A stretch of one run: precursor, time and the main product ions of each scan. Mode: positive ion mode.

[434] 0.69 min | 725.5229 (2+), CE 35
mz,intensity
133.086,100
134.089,6
173.459,53
175.096,7
177.113,55
199.628,8
219.124,7
221.139,31
225.874,6
229.652,9
283.177,8
309.191,7
333.547,6
341.344,13
385.369,17
397.244,8
590.870,9
680.121,6
717.008,10
725.522,26
784.496,9
872.546,13
916.567,9
943.568,10
960.600,12
1212.878,11
1256.893,10
1300.959,8

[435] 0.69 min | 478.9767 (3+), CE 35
mz,intensity
133.086,33
136.307,8
140.363,10
156.110,8
173.460,100
184.359,8
184.511,9
190.854,10
203.765,10
306.115,10
338.286,12
429.442,12
431.546,12
485.400,13
613.285,12
725.817,15
841.151,12
1107.573,13
1435.706,13

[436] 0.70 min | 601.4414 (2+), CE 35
mz,intensity
118.406,8
133.086,76
134.090,16
151.488,11
173.463,100
177.113,40
184.741,12
190.797,10
198.566,10
200.221,11
221.139,38
263.957,11
332.405,14
364.577,12
398.953,12
417.262,16
451.191,14
555.786,15
749.262,16
848.345,14
955.031,17

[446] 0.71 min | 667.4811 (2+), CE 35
mz,intensity
120.552,7
125.994,8
128.437,7
133.086,58
137.003,8
148.256,9
154.940,10
163.795,11
165.442,8
173.453,30
173.463,100
177.112,37
179.852,9
203.357,10
243.335,10
244.413,10
283.175,11
300.296,11
504.127,11
543.980,12
640.926,12
668.984,12
683.245,11

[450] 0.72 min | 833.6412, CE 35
mz,intensity
89.060,92
110.049,36
114.951,41
117.925,47
119.919,48
125.908,44
133.086,53
243.915,69
290.805,72
303.291,58
431.907,60
470.059,61
530.723,78
584.289,63
799.359,73
833.638,100

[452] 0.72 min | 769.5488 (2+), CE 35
mz,intensity
131.070,10
133.086,100
134.090,7
161.118,7
173.454,10
173.463,38
177.112,54
199.126,7
207.639,8
221.139,28
251.666,7
283.176,9
341.343,17
353.218,10
385.369,11
397.245,9
761.535,12
769.549,26
872.542,9
916.569,8
960.593,7
1048.644,7
1169.859,6
1180.731,10
1212.877,10
1257.915,6
1300.935,13
1301.936,8

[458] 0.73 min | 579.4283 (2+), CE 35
mz,intensity
117.091,13
131.071,9
133.086,100
134.090,14
138.544,6
141.647,7
173.454,12
173.463,53
175.276,6
177.112,31
178.116,10
180.835,7
199.126,13
221.139,15
222.142,10
241.102,7
283.175,11
354.785,7
357.341,8
397.245,9
400.562,7
424.277,7
446.172,7
459.286,9
583.751,8
608.564,9
697.450,9
918.429,10

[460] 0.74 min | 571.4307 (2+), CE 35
mz,intensity
133.086,100
134.089,14
164.921,19
173.454,41
173.463,100
177.112,31
189.586,11
210.916,11
221.139,13
232.909,23
278.124,11
289.263,11
300.897,22
340.711,11
367.307,12
368.824,35
371.229,18
372.233,16
398.570,15
403.663,14
436.811,26
458.593,11
495.640,13
502.607,13
555.439,26
567.974,12
706.085,15
1104.887,13

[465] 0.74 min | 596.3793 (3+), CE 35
mz,intensity
149.510,8
162.020,7
173.461,100
177.113,19
197.410,9
221.139,14
231.017,8
243.152,13
327.202,11
407.371,11
510.204,9
579.484,38
619.306,10
944.362,12
1145.768,11

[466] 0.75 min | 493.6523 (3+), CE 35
mz,intensity
133.086,49
138.470,9
173.457,100
177.112,11
178.079,10
216.328,11
221.138,11
239.150,12
343.567,12
473.435,14
581.560,15
911.487,13

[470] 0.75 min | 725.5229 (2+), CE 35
mz,intensity
125.907,9
129.143,8
133.086,91
149.575,11
167.445,12
173.454,32
173.463,100
177.048,11
177.113,39
187.467,13
194.563,13
297.942,12
335.448,13
400.317,12
402.403,12
520.713,12
1190.023,17

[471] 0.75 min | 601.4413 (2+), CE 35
mz,intensity
113.513,6
133.086,59
134.090,9
141.025,9
145.686,8
161.117,9
173.453,17
173.463,100
177.113,25
216.549,10
221.139,18
226.786,9
262.827,10
283.175,10
322.082,12
352.205,12
358.341,17
360.573,10
364.105,10
551.234,11
695.515,11
911.353,13
1162.441,13
1164.467,13

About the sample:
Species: Homo sapiens
Acquired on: Obitrap ID-X Tribrid
Study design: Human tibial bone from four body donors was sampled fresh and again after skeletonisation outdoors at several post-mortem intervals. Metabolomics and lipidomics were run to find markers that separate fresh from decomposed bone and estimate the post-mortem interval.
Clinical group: deceased body donor
Material: tibial bone
Time: 2-10 days (fresh, pre-placement)
Decomposition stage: Fresh
Method: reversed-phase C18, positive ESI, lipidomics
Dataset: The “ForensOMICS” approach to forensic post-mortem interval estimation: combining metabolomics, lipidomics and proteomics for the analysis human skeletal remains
